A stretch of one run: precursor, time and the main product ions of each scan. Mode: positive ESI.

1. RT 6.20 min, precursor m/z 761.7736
184.0726(100) 185.0755(47) 186.0770(36) 759.1492(7)
187.0788(6) 124.9989(3)

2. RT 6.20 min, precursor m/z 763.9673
579.5350(100) 623.5001(28) 184.0703(3) 186.0779(3)

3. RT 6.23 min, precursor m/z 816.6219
758.5656(100) 816.6106(29) 184.0723(13) 631.5536(7)

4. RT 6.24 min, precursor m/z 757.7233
184.0727(100) 756.1469(13) 756.1844(9) 502.3294(3)
125.0023(3) 185.0827(2)

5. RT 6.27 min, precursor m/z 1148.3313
780.5394(100) 758.5573(62) 1148.3285(55) 759.5551(16)
597.4888(16) 184.0761(15) 781.5416(11) 781.5680(9)
758.6091(9) 502.3206(4) 721.4893(4) 759.5925(3)
752.5665(3) 746.5808(3) 721.4643(2)

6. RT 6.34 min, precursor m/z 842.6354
784.5822(100) 842.6243(28) 657.5690(13) 184.0726(11)
656.5709(2)

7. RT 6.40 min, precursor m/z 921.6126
921.6091(100) 644.5680(28) 784.5908(12) 467.2671(4)
790.5735(4) 861.5162(3) 834.6235(3) 784.5534(3)
834.5834(3) 643.5524(3) 904.6196(2) 468.2548(1)
184.0746(1) 806.5431(1) 643.5881(1) 579.5334(1)
219.1748(1) 643.5219(1) 601.5229(1) 468.2792(1)

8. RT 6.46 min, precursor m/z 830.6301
772.5813(100) 743.5767(75) 184.0733(23) 742.5693(11)
771.4880(10) 647.4988(10) 602.5206(5) 764.5509(3)

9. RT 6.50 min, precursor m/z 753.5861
753.5807(100) 742.5754(66) 694.5131(18) 705.4783(16)
184.0733(13) 580.5381(11) 570.5196(11) 743.5721(8)
581.4862(3) 579.5340(2) 706.4771(2) 480.3499(1)

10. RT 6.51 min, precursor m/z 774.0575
184.0725(100) 185.0761(15) 387.2934(3) 124.9983(3)
771.1177(3) 186.0759(3)

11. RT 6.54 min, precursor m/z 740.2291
599.4957(100) 184.0747(94) 599.5207(24) 551.4973(16)
681.4974(9)

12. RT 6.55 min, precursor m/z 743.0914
184.0729(100) 602.5205(24) 185.0756(14) 601.5172(8)
741.2028(5) 124.9995(4) 502.3272(3) 503.3321(2)

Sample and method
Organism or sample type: Homo sapiens
Study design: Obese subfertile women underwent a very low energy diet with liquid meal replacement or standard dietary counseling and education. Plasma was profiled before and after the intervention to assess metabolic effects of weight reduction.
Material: plasma
Study: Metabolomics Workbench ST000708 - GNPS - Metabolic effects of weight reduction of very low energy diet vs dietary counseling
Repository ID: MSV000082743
